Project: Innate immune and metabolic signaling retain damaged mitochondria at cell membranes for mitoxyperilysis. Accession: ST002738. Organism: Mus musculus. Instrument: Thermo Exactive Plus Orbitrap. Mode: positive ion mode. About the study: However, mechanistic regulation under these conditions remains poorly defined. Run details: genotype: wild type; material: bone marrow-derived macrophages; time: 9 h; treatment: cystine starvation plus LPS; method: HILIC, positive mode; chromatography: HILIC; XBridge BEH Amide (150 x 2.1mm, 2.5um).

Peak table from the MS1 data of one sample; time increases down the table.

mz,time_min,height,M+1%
476.787,15.33,2.4e5,-
185.048,15.33,2.2e5,-
146.165,15.37,2.3e6,6
121.974,15.37,5.8e5,-
204.226,15.37,3.0e5,-
123.971,15.37,2.2e5,-
243.073,15.41,6.5e5,-
204.123,15.41,5.4e5,-
80.967,15.41,3.5e5,-
112.112,15.41,2.2e5,-
779.443,15.41,2.1e5,-
788.430,15.45,9.9e5,-
730.472,15.45,5.1e5,-
718.489,15.45,5.0e5,-
226.104,15.45,2.7e5,-
767.503,15.45,2.4e5,-
203.223,15.49,2.4e6,-
728.475,15.49,1.3e6,-
129.138,15.49,7.6e5,-
763.509,15.49,3.6e5,-
660.532,15.52,1.1e6,-
80.967,15.52,4.9e5,-
245.070,15.52,2.2e5,-
786.433,15.56,2.5e6,-
778.444,15.56,2.2e6,-
720.487,15.56,2.1e6,-
602.574,15.56,1.9e6,-
670.517,15.56,1.8e6,-
612.558,15.56,1.6e6,-
378.728,15.56,1.1e6,-
320.769,15.56,1.1e6,-
496.642,15.56,9.0e5,-
438.683,15.56,7.6e5,-
776.447,15.56,6.3e5,-
614.555,15.56,5.1e5,-
111.091,15.56,3.5e5,-
319.163,15.56,2.9e5,-
262.105,15.56,2.3e5,-
267.071,15.56,1.9e5,-
746.529,15.60,2.3e6,-
806.483,15.60,1.7e6,-
804.486,15.60,1.7e6,-
206.893,15.60,1.5e6,-
142.900,15.60,1.3e6,-
744.532,15.60,1.3e6,-
808.480,15.60,1.3e6,-
802.489,15.60,1.0e6,-
684.575,15.60,7.8e5,-
810.478,15.60,7.0e5,-
864.441,15.60,6.4e5,-
752.518,15.60,5.7e5,-
862.444,15.60,5.7e5,-
866.439,15.60,5.3e5,-
742.534,15.60,4.2e5,-
440.724,15.60,3.6e5,-
868.436,15.60,3.2e5,-
442.721,15.60,3.2e5,-
498.683,15.60,3.1e5,-
455.743,15.60,2.6e5,-
185.048,15.60,2.5e5,-
438.727,15.60,2.5e5,-
616.596,15.60,2.5e5,-
812.474,15.60,2.5e5,-
800.492,15.60,2.4e5,-
558.638,15.60,2.2e5,-
860.446,15.60,2.0e5,-
164.948,15.64,2.6e6,-
232.935,15.64,1.2e6,-
306.906,15.64,1.0e6,-
64.016,15.64,7.7e5,-
297.081,15.64,6.6e5,-
74.096,15.64,6.1e5,-
275.099,15.64,3.8e5,-
157.974,15.64,3.1e5,-
194.022,15.67,2.1e6,-
90.976,15.67,1.7e6,-
177.991,15.67,6.2e5,-
695.968,15.71,2.5e6,61
777.970,15.71,2.5e6,77
336.985,15.71,2.0e6,-
172.979,15.71,1.7e6,-
358.027,15.71,1.6e6,-
613.965,15.71,1.4e6,49
806.950,15.71,1.2e6,-
765.948,15.71,9.5e5,-
804.956,15.71,6.7e5,-
888.952,15.71,6.5e5,-
226.104,15.71,6.3e5,-
655.469,15.71,5.9e5,-
522.034,15.71,5.9e5,-
722.954,15.71,5.8e5,-
302.110,15.71,4.6e5,-
440.030,15.71,4.5e5,-
146.980,15.71,4.2e5,-
244.078,15.71,4.2e5,-
135.003,15.71,3.2e5,-
308.107,15.71,2.9e5,-
293.244,15.71,2.5e5,-
494.964,15.71,2.4e5,-
88.075,15.71,2.2e5,-
